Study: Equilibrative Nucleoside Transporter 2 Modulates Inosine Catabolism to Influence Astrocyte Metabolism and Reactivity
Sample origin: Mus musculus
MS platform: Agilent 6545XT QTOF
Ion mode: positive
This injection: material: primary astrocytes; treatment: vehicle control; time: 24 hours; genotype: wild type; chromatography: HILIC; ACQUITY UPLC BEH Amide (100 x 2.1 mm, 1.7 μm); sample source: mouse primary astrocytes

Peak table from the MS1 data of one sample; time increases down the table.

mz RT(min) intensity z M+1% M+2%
174.038 2.27 1.1e3 - - -
253.075 2.27 8.7e2 - - -
95.060 2.27 7.7e2 - - -
168.065 2.27 6.3e2 - - -
118.066 2.27 3.9e2 - - -
227.096 2.27 3.8e2 - - -
130.065 2.27 3.2e2 - - -
170.118 2.29 3.9e2 - - -
133.103 2.29 2.7e2 - - -
129.102 2.29 6.5e2 - - -
137.097 2.29 5.0e2 - - -
257.068 2.29 4.6e2 - - -
154.086 2.29 4.3e2 - - -
112.095 2.29 3.7e2 - - -
198.113 2.29 2.6e2 - - -
74.096 2.30 6.6e2 - - -
94.065 2.30 4.5e2 - - -
326.091 2.30 2.9e2 - - -
253.128 2.31 7.7e2 - - -
142.122 2.31 4.2e2 - - -
114.091 2.31 3.0e2 - - -
242.127 2.32 5.0e2 - - -
204.117 2.32 3.8e2 - - -
181.125 2.32 3.8e2 - - -
108.044 2.32 2.9e2 - - -
291.070 2.33 5.2e2 - - -
150.112 2.33 4.2e2 - - -
95.025 2.33 2.7e2 - - -
250.987 2.34 4.0e2 - - -
357.133 2.34 1.3e3 - - -
84.974 2.34 1.1e3 - - -
379.115 2.34 1.0e3 - - -
303.185 2.34 1.0e3 - - -
246.067 2.34 8.0e2 - - -
100.040 2.34 7.7e2 - - -
250.080 2.34 5.2e2 - - -
168.011 2.34 4.3e2 - - -
377.184 2.34 4.1e2 - - -
447.344 2.34 4.1e2 - - -
388.080 2.34 4.0e2 - - -
150.055 2.34 2.8e2 - - -
100.113 2.34 2.6e2 - - -
240.078 2.35 1.0e3 - - -
185.038 2.35 1.0e3 - - -
196.006 2.35 9.5e2 - - -
228.098 2.35 4.6e2 - - -
98.007 2.35 4.5e2 - - -
355.117 2.35 4.2e2 - - -
322.023 2.35 4.1e2 - - -
102.001 2.35 2.6e2 - - -
170.026 2.36 1.1e3 - - -
306.049 2.36 7.7e2 - - -
421.328 2.36 6.6e2 - - -
222.085 2.36 5.7e2 - - -
126.001 2.36 3.9e2 - - -
283.054 2.36 3.4e2 - - -
213.032 2.37 4.8e2 - - -
101.071 2.37 4.4e2 - - -
155.108 2.37 3.3e2 - - -
226.181 2.37 2.7e2 - - -
222.113 2.38 5.6e2 - - -
159.059 2.38 3.8e2 - - -
118.122 2.39 7.5e2 - - -
223.020 2.39 4.8e2 - - -
90.055 2.39 4.7e2 - - -
242.099 2.39 1.3e3 - - -
124.077 2.39 6.9e2 - - -
202.106 2.39 5.8e2 - - -
209.101 2.39 4.6e2 - - -
163.096 2.39 3.7e2 - - -
184.097 2.39 3.3e2 - - -
231.084 2.40 7.0e2 - - -
103.040 2.40 4.6e2 - - -
89.059 2.40 3.7e2 - - -
449.359 2.40 3.7e2 - - -
266.074 2.40 3.0e2 - - -
109.064 2.41 5.8e2 - - -
199.193 2.41 3.2e2 - - -
160.901 2.42 4.5e2 - - -
81.913 2.42 2.7e2 - - -
242.132 2.43 2.8e2 - - -
150.077 2.44 1.3e3 - - -
109.076 2.44 1.1e3 - - -
210.196 2.44 3.0e2 - - -
135.081 2.44 2.8e2 - - -
244.931 2.44 2.7e2 - - -
82.914 2.44 3.1e2 - - -
226.180 2.44 3.0e2 - - -
150.111 2.44 2.9e2 - - -
124.025 2.45 4.3e2 - - -
269.162 2.45 3.7e2 - - -
169.061 2.46 6.5e2 - - -
247.074 2.46 6.2e2 - - -
113.115 2.46 4.2e2 - - -
141.091 2.46 3.5e2 - - -
292.096 2.47 1.1e3 - - -
115.076 2.47 7.8e2 - - -
314.078 2.47 6.5e2 - - -
196.143 2.47 6.1e2 - - -
231.025 2.47 6.1e2 - - -
372.249 2.47 6.1e2 - - -
288.289 2.47 4.9e2 - - -
80.050 2.47 4.8e2 - - -
74.060 2.47 4.3e2 - - -
117.059 2.47 3.6e2 - - -
229.063 2.47 3.6e2 - - -
143.008 2.47 3.4e2 - - -
184.180 2.47 3.4e2 - - -
211.134 2.47 2.8e2 - - -
204.226 2.48 9.0e2 - - -
131.007 2.48 7.2e2 - - -
111.080 2.48 7.1e2 - - -
156.029 2.48 6.5e2 - - -
162.014 2.48 5.4e2 - - -
228.193 2.48 4.9e2 - - -
118.041 2.48 4.6e2 - - -
143.026 2.48 4.2e2 - - -
116.050 2.48 3.9e2 - - -
234.090 2.48 3.6e2 - - -
100.083 2.48 3.5e2 - - -
168.105 2.48 3.4e2 - - -
225.206 2.48 3.4e2 - - -
198.112 2.48 2.7e2 - - -
106.066 2.49 1.2e3 - - -
141.010 2.49 1.2e3 - - -
91.054 2.49 1.1e3 - - -
110.096 2.49 1.0e3 - - -
337.142 2.49 8.1e2 - - -
93.034 2.49 6.7e2 - - -
73.085 2.49 6.6e2 - - -
275.979 2.49 6.3e2 - - -
124.086 2.49 5.7e2 - - -
108.056 2.49 5.3e2 - - -
171.022 2.49 5.1e2 - - -
120.045 2.49 4.1e2 - - -
274.085 2.49 3.6e2 - - -
107.049 2.49 1.3e3 - - -
94.041 2.49 1.2e3 - - -
96.080 2.49 8.4e2 - - -
182.005 2.49 5.8e2 - - -
143.154 2.49 5.2e2 - - -
94.065 2.49 3.6e2 - - -
110.060 2.49 3.5e2 - - -
228.005 2.49 3.4e2 - - -
155.107 2.49 3.3e2 - - -
243.133 2.49 3.2e2 - - -
79.054 2.50 8.6e2 - - -
391.284 2.50 8.1e2 - - -
193.120 2.50 8.1e2 - - -
497.022 2.50 6.4e2 - - -
172.181 2.50 4.5e2 - - -
228.090 2.50 4.5e2 - - -
499.018 2.50 4.2e2 - - -
78.985 2.50 4.0e2 - - -
241.002 2.50 3.8e2 - - -
186.075 2.50 3.4e2 - - -
142.086 2.50 2.8e2 - - -
229.129 2.50 2.8e2 - - -
69.070 2.51 1.2e3 - - -
359.123 2.51 6.6e2 - - -
417.095 2.51 6.0e2 - - -
156.077 2.51 5.5e2 - - -
128.126 2.51 4.7e2 - - -
148.097 2.51 3.3e2 - - -
353.117 2.51 2.8e2 - - -
82.065 2.52 1.1e3 - - -
140.126 2.52 5.1e2 - - -
237.195 2.52 4.6e2 - - -
261.009 2.52 3.5e2 - - -
93.011 2.53 8.0e2 - - -
225.132 2.53 6.1e2 - - -
142.142 2.53 5.2e2 - - -
134.118 2.53 4.6e2 - - -
83.085 2.53 3.5e2 - - -
152.070 2.54 7.2e2 - - -
159.065 2.54 6.3e2 - - -
96.056 2.54 5.6e2 - - -
103.039 2.54 4.4e2 - - -
180.077 2.54 3.8e2 - - -
485.430 2.54 3.2e2 - - -
300.101 2.54 1.2e3 - - -
136.063 2.54 1.1e3 - - -
114.092 2.54 9.7e2 - - -
87.044 2.54 6.3e2 - - -
281.988 2.54 6.2e2 - - -
242.137 2.54 5.1e2 - - -
89.059 2.54 4.6e2 - - -
157.043 2.54 4.3e2 - - -
297.962 2.54 3.6e2 - - -
100.022 2.54 3.2e2 - - -
394.121 2.55 1.0e3 - - -
116.016 2.55 9.6e2 - - -
147.169 2.55 6.1e2 - - -
108.044 2.55 5.5e2 - - -
157.169 2.55 5.0e2 - - -
205.993 2.55 4.8e2 - - -
181.124 2.55 3.1e2 - - -
116.071 2.57 4.4e2 - - -
100.040 2.57 4.3e2 - - -
95.060 2.58 1.2e3 - - -
